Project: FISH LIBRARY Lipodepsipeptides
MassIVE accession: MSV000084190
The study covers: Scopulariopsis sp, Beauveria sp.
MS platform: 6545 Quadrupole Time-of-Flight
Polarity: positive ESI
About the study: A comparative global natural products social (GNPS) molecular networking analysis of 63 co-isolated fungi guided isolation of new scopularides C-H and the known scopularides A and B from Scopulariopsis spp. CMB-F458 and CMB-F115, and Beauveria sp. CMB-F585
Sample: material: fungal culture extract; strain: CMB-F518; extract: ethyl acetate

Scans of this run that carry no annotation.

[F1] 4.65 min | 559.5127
67.0531 3
70.0654 12
134.9939 8
165.0801 3
168.1018 4
273.0680 4
313.1846 5
352.2134 5
353.2350 4
365.3236 5
469.3149 3
514.3740 3
515.3165 3
559.5170 100

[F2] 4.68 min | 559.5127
233.0779 11
299.1843 5
307.2722 4
327.2217 2
372.2172 8
397.8864 3
493.3036 9
503.2745 8
542.3153 1
559.5179 100

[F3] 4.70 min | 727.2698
87.0435 2
90.9773 37
107.9733 4
154.0806 7
157.1206 2
233.1100 5
253.0849 4
461.2791 3
514.3663 3
659.2892 100
660.2913 54
661.2921 14
709.3100 2

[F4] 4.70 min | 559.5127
81.0712 4
90.9751 4
124.0393 3
167.0444 3
167.0616 1
263.1678 5
268.8160 4
385.2311 2
458.2751 1
491.3316 1
515.2296 2
543.3318 1
556.6149 1
559.5176 100

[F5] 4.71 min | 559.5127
81.0297 1
115.0763 7
183.0636 5
249.8981 3
306.1637 4
336.1323 3
377.2364 3
479.2623 2
515.3198 3
544.3278 2
548.4012 1
559.5120 100

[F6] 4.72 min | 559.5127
71.0828 7
89.0554 3
134.0937 9
138.0497 12
179.1111 3
278.1483 2
313.2022 1
418.7774 9
469.3160 6
498.4054 3
544.3934 3
557.0355 2
559.5159 100

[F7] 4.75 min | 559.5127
57.0331 3
179.1056 2
235.0523 3
296.1690 1
306.1601 1
358.0957 4
359.2022 3
409.2030 7
417.2134 3
451.1642 1
457.2671 5
469.3087 3
510.8785 1
559.5170 100

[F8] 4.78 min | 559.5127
152.1493 5
155.1022 4
184.8853 3
197.1187 7
219.1029 3
281.2901 9
285.0835 3
346.7831 4
411.2636 6
474.3576 1
492.3425 5
515.3145 4
557.8225 1
559.5176 100

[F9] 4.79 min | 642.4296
89.0592 6
90.0644 4
133.0862 5
288.1555 7
290.1732 3
363.1943 9
377.2691 4
378.2644 4
395.2102 4
395.8011 2
396.2257 2
573.3818 2
574.3873 2
642.4331 100

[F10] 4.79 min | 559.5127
59.0468 5
97.1001 5
163.0907 5
202.8685 3
349.1378 6
474.3046 3
559.5160 100

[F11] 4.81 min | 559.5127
70.0644 7
140.0693 2
160.9834 4
304.1176 5
559.5209 100

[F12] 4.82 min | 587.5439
83.0465 9
129.9940 4
277.1073 6
294.1844 3
299.1400 3
320.1548 4
335.1569 4
392.3133 7
405.2737 4
413.1460 5
515.3699 6
543.3375 4
570.3942 4
587.5435 100

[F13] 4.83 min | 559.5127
57.0362 2
70.0655 4
88.0505 4
174.1221 10
195.0645 3
265.1122 7
337.1406 1
457.2751 7
515.3300 1
556.6859 4
559.5184 100

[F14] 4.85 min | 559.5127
205.1350 4
385.1666 3
420.3045 2
486.3096 5
515.3052 6
559.5141 100

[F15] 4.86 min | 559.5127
67.0143 4
89.0585 3
127.0803 7
181.0837 3
327.2337 6
374.1287 3
378.3796 4
515.3091 3
556.4667 1
559.5167 100

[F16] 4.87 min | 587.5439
107.9672 4
161.0661 6
193.1047 11
197.0770 4
201.1582 4
275.1340 5
307.1666 4
311.2130 4
339.2842 6
347.7881 8
372.0436 4
420.2515 9
543.3568 5
587.5494 100

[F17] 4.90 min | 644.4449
81.0694 5
87.0407 3
89.0620 5
178.0677 3
288.1575 5
290.1794 7
308.1751 6
340.2979 5
362.1951 4
379.2748 10
475.2726 4
546.1489 5
555.4858 5
644.4509 100

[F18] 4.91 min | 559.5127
155.0641 2
237.1213 8
240.0370 3
251.0813 4
282.2784 4
295.0575 2
351.3231 3
365.2633 2
435.2300 3
457.2670 3
515.3192 4
515.4421 2
516.3472 3
559.5157 100

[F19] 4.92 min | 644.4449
108.0414 2
174.0389 2
184.8909 3
195.1907 2
233.0722 3
288.1606 7
289.1578 8
290.1706 11
291.1746 8
293.1288 2
379.2756 2
380.2823 2
559.3889 3
644.4480 100

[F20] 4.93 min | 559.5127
70.0662 16
193.0814 6
221.1220 6
224.1272 5
235.1827 3
347.2472 9
389.1337 4
457.2754 5
464.9744 1
515.3005 4
515.3478 2
516.3363 9
533.3815 6
559.5137 100

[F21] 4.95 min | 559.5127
123.0771 6
224.7494 1
233.0785 4
252.2003 8
260.0218 2
299.1961 3
457.2677 3
504.2749 7
515.2990 3
559.5161 100

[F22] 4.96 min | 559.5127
71.0866 7
110.0340 3
139.0752 10
266.2157 1
296.1882 2
319.0377 2
324.1136 1
476.4067 2
515.3091 2
559.5168 100

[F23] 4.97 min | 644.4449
87.0472 3
87.0627 18
89.0585 24
111.0876 3
125.0930 9
203.1003 6
288.1567 72
289.1560 30
290.1571 8
291.1642 9
339.2867 7
557.5012 3
601.3630 5
644.4467 100

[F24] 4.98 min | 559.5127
83.0485 5
123.1170 6
179.1113 3
222.1284 5
280.1209 10
435.2388 5
457.2835 5
474.2738 4
505.3405 7
515.4076 3
516.3190 4
537.3745 4
538.3475 4
559.5156 100

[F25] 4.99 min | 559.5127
62.9823 9
64.9750 5
81.0324 5
84.0781 5
89.0594 2
95.0872 3
253.1452 2
308.3785 2
515.3458 2
531.3762 2
536.3721 2
538.3600 2
544.4213 4
559.5151 100

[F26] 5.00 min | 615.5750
89.0630 3
121.0519 2
166.0993 2
219.0939 5
242.9943 2
273.0406 1
282.7819 2
319.2272 2
346.7892 1
376.2509 5
415.0716 5
571.4913 2
572.4924 1
615.5741 100

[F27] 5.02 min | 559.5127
59.0604 9
64.9756 4
123.1085 13
137.1316 5
156.1041 17
195.1038 4
202.0796 4
282.1943 4
364.1085 4
457.5482 8
515.3075 6
515.3450 6
516.3339 12
559.5165 100

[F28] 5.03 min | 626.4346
67.0551 4
73.0467 21
216.1342 12
223.0604 10
266.9948 13
268.0006 7
272.1617 33
273.1602 6
281.0516 12
341.0116 7
355.0731 17
355.2370 5
377.2620 14
626.4392 100

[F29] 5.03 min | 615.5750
87.0417 2
123.0787 2
207.0631 4
248.1330 2
293.2616 1
355.1317 2
369.2462 1
376.2560 4
469.1892 2
513.3212 2
515.3033 3
548.1514 1
588.9482 2
615.5764 100

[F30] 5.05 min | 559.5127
110.0345 4
135.1116 4
140.1038 11
257.0441 6
284.2064 2
459.4059 5
512.0056 1
515.3118 9
515.3363 3
531.3545 1
538.3595 3
557.5378 2
557.9253 4
559.5126 100

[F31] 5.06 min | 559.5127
57.0313 5
70.0670 8
87.0444 6
137.0529 10
179.1760 12
250.1887 7
257.0883 4
262.2480 7
419.2691 2
445.1722 7
457.2755 6
499.4487 3
533.3257 6
559.5120 100

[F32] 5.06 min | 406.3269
91.0522 100
222.1029 17
229.1767 95
267.1465 51
282.2239 29
294.0606 51
378.3238 77

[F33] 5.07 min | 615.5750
82.9431 3
87.0409 2
153.1322 2
184.8837 4
273.0695 2
334.2331 2
376.2582 11
439.0962 3
515.3070 2
546.3347 5
561.5680 2
573.3553 3
597.2700 2
615.5791 100

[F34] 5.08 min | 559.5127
67.0541 5
180.1095 2
181.1213 8
209.1151 9
250.2506 6
262.2537 7
280.2644 2
315.1374 3
458.2754 13
509.2182 2
515.3304 7
517.3340 6
550.1230 5
559.5156 100

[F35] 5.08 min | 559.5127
69.0665 5
80.9506 3
81.0719 2
162.9941 13
168.0986 1
182.1271 2
267.1698 4
372.2784 5
412.2717 6
457.2825 5
516.3174 3
517.3975 11
559.5177 100

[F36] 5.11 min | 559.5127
208.9466 4
209.1276 6
282.2776 2
292.1978 4
293.2091 8
475.4035 3
514.3736 1
515.3101 14
516.3141 5
537.3602 11
556.6868 1
557.3152 1
559.5166 100

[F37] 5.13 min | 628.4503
216.1364 17
218.1548 7
219.0590 5
221.1162 5
242.0788 6
264.1761 4
272.1642 4
273.1640 15
290.1700 22
538.4061 7
558.1440 4
559.3976 5
583.3127 5
628.4577 100

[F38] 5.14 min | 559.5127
89.0619 4
184.8896 6
232.1287 2
356.2404 5
374.1497 1
390.2625 2
411.2820 2
457.3041 1
458.1845 3
515.3151 11
515.3615 7
516.3271 7
559.5173 100

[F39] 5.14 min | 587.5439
69.0685 4
129.9894 3
133.0818 4
216.1659 3
223.0929 3
253.1391 1
273.1084 3
274.3347 4
295.1139 3
346.7823 3
408.3325 2
561.2388 2
565.3770 3
587.5457 100

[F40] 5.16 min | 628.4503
85.1009 4
109.1028 8
203.1024 8
216.1342 13
217.1386 8
235.0939 4
272.1632 21
273.1616 3
274.1722 7
379.2856 8
508.0123 5
560.3983 5
561.4196 3
628.4557 100

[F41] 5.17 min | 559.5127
76.9963 4
85.9988 11
183.0618 7
203.1017 6
249.1620 3
250.0851 5
282.2884 6
304.1815 6
357.1271 4
358.2728 4
419.1929 3
515.3130 7
515.3512 6
559.5189 100

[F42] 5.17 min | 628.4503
97.1002 5
149.0928 3
216.1410 14
217.1365 14
272.1624 25
273.1643 5
290.1737 3
346.1997 8
379.2817 8
380.2877 6
381.1978 6
559.4077 4
585.5331 6
628.4561 100

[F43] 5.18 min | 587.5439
84.0776 3
87.0407 4
96.0891 2
119.0835 13
148.0778 3
158.9634 2
195.1045 4
298.1198 2
304.1924 5
497.1405 2
536.3733 1
538.0726 2
587.5467 100

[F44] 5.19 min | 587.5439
59.0583 8
134.9969 1
158.9624 2
185.8837 2
233.0721 4
338.2648 3
404.7477 5
404.7730 1
499.4174 1
500.1277 3
565.3663 2
584.3339 2
584.6516 2
587.5449 100

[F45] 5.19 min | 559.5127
69.0669 7
79.0529 7
182.1131 15
208.0638 4
281.2949 4
473.2720 3
503.5310 5
515.3137 11
515.4522 3
528.1315 5
542.4349 8
543.3616 4
544.3857 5
559.5161 100

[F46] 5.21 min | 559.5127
83.0866 2
106.0720 5
125.0230 3
129.9836 3
226.1249 4
233.0780 6
241.1598 5
291.2009 5
299.1475 3
349.2843 2
487.3474 3
515.3207 9
516.3196 2
559.5188 100

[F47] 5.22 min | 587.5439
72.0805 3
133.0946 3
140.1086 2
202.0760 2
223.1131 2
264.1887 2
265.2164 2
282.2024 2
381.2787 1
479.2642 1
569.5007 2
587.5448 100

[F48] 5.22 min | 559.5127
107.0851 3
109.0983 4
249.1402 5
251.0989 5
278.1402 8
304.1889 4
321.1154 4
392.3350 4
412.2704 7
469.3078 3
515.3122 3
536.3493 5
544.9577 3
559.5135 100

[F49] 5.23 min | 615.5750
57.0313 3
59.0466 6
71.0890 2
87.0448 15
188.0221 3
236.1753 3
242.2866 3
290.1696 2
376.2113 4
376.2628 2
573.3627 4
594.3905 4
594.8954 2
615.5768 100

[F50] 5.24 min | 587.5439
84.0835 5
140.1046 4
163.1129 4
247.2051 3
251.2498 4
264.2009 2
265.2032 4
278.2411 4
282.2040 8
283.2118 4
346.3166 3
566.3542 3
569.5475 3
587.5455 100

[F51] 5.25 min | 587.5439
140.1055 10
190.0456 6
264.1941 5
292.1173 3
331.1884 3
355.1520 2
388.2684 1
415.2891 1
541.4613 5
587.5475 100

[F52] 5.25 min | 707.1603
74.0318 9
74.0515 15
115.0759 7
164.9165 8
184.1400 5
225.1819 5
226.0684 4
238.0806 4
318.1649 10
357.0587 3
439.1944 8
593.9780 3
675.4404 4
707.1652 100

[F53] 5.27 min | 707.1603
70.0647 53
73.0356 36
82.0636 81
154.0805 100
237.0159 23
290.1732 32
357.0573 84
457.2453 26
495.2635 19
552.3295 43
663.4418 26
673.5172 47
675.9565 63
705.3829 21

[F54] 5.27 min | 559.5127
83.0843 5
155.0680 4
183.0622 4
185.0164 4
191.0695 6
221.2121 3
233.0795 14
234.1963 4
250.1732 3
282.2871 3
445.2451 5
515.3062 4
516.3116 11
559.5150 100

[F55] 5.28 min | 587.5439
149.0920 2
264.1864 6
291.2317 6
320.2509 1
331.1786 4
349.1174 3
527.3419 7
543.4436 4
545.2910 1
565.3842 2
584.0513 3
587.5468 100

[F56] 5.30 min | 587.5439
57.0378 9
96.9238 4
129.9860 1
138.0654 4
448.3371 8
497.3740 1
506.3747 7
544.1862 2
551.4053 2
571.4772 4
581.4812 3
583.7183 2
587.5476 100

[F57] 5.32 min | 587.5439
60.0554 6
64.9738 8
64.9831 3
123.1170 1
138.0467 1
215.1139 5
266.0588 3
284.2375 3
322.2128 2
413.1473 3
531.3823 3
534.2698 3
543.4851 2
587.5490 100

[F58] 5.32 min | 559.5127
85.1049 11
93.0682 9
132.9872 6
261.1517 3
379.2279 4
429.2734 1
457.2658 11
458.2751 8
460.3102 3
515.3258 27
559.5173 100

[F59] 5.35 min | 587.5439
57.0362 2
57.0658 8
59.0594 3
64.9804 4
81.0326 1
322.0985 4
475.1767 1
475.3698 1
536.3541 2
565.8829 3
587.5444 100

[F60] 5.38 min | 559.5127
109.0998 6
110.0321 3
289.1809 2
345.3030 1
427.2615 2
451.2247 4
457.4145 2
473.2737 3
515.3262 9
545.2892 1
559.5165 100
